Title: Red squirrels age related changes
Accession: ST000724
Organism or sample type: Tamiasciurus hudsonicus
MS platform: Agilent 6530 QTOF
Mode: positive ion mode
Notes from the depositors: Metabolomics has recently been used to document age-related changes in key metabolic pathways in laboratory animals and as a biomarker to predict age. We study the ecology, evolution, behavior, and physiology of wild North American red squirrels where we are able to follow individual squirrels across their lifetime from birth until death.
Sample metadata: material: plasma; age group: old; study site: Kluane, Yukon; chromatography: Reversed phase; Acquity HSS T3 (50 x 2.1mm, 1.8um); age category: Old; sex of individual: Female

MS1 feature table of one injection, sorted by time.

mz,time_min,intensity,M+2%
830.554,22.76,3.3e3,-
377.278,22.76,2.6e3,-
561.379,22.77,1.0e4,-
294.671,22.77,8.7e3,-
376.172,22.77,7.7e3,-
263.236,22.77,6.9e3,-
309.241,22.77,6.7e3,-
670.408,22.77,6.1e3,-
330.165,22.77,6.0e3,-
341.165,22.77,5.9e3,-
868.556,22.77,5.8e3,44
640.367,22.77,5.5e3,-
856.564,22.77,5.3e3,-
467.206,22.77,4.7e3,-
551.611,22.77,4.4e3,-
391.286,22.77,4.1e3,-
377.172,22.77,3.9e3,-
698.440,22.77,3.8e3,-
334.170,22.77,3.7e3,-
708.433,22.77,3.6e3,88
535.348,22.77,3.4e3,-
565.338,22.77,3.2e3,-
610.402,22.77,3.2e3,-
732.459,22.77,2.9e3,-
886.541,22.77,2.7e3,-
335.167,22.78,1.5e4,-
362.191,22.78,1.3e4,-
434.790,22.78,9.9e3,-
160.101,22.78,8.4e3,-
303.226,22.78,7.9e3,-
672.420,22.78,7.6e3,-
435.297,22.78,6.7e3,-
365.201,22.78,5.2e3,-
360.220,22.78,4.7e3,-
497.348,22.78,4.6e3,-
411.255,22.78,4.4e3,-
507.361,22.78,3.9e3,-
874.577,22.78,3.8e3,-
650.436,22.78,3.7e3,-
605.436,22.78,3.3e3,-
629.431,22.78,3.3e3,-
621.418,22.78,3.3e3,-
289.250,22.78,3.2e3,-
702.441,22.78,3.2e3,93
180.614,22.78,5.7e3,-
363.192,22.78,5.5e3,-
629.440,22.78,3.0e3,-
325.265,22.79,1.2e4,-
485.356,22.79,5.9e3,-
477.352,22.79,4.6e3,-
429.299,22.79,4.5e3,-
639.400,22.79,3.8e3,-
430.180,22.79,2.6e3,-
365.267,22.80,1.1e4,-
288.233,22.80,7.8e3,-
366.193,22.80,6.0e3,-
520.346,22.80,5.5e3,-
366.265,22.80,3.7e3,-
555.361,22.80,2.6e3,-
501.376,22.81,1.5e4,-
817.675,22.81,1.5e4,-
413.324,22.81,1.3e4,-
633.455,22.81,9.3e3,-
677.479,22.81,7.5e3,-
721.506,22.81,5.9e3,-
686.416,22.81,5.4e3,-
458.347,22.81,4.9e3,-
883.533,22.81,4.6e3,-
585.379,22.81,3.8e3,-
553.365,22.81,3.7e3,-
583.894,22.81,3.5e3,-
572.901,22.81,3.1e3,-
185.988,22.81,3.1e3,-
672.537,22.81,3.0e3,-
809.562,22.81,2.6e3,-
475.339,22.82,1.6e4,-
589.428,22.82,1.1e4,-
273.257,22.82,1.0e4,-
841.396,22.82,5.5e3,-
167.011,22.82,3.8e3,-
665.442,22.82,3.0e3,-
436.346,22.82,2.8e3,-
530.359,22.83,1.7e4,-
509.370,22.83,1.0e4,-
545.396,22.83,1.0e4,-
718.461,22.83,5.3e3,-
510.356,22.83,3.6e3,-
367.280,22.83,3.5e3,-
273.666,22.83,3.3e3,-
98.962,22.83,2.9e3,-
392.763,22.83,2.7e3,-
674.432,22.83,2.6e3,-
186.981,22.83,1.7e4,16
252.642,22.83,9.7e3,-
487.326,22.83,7.4e3,-
101.965,22.83,6.6e3,-
619.312,22.83,2.9e3,-
147.953,22.83,2.7e3,-
140.995,22.84,1.5e4,-
405.300,22.84,7.9e3,-
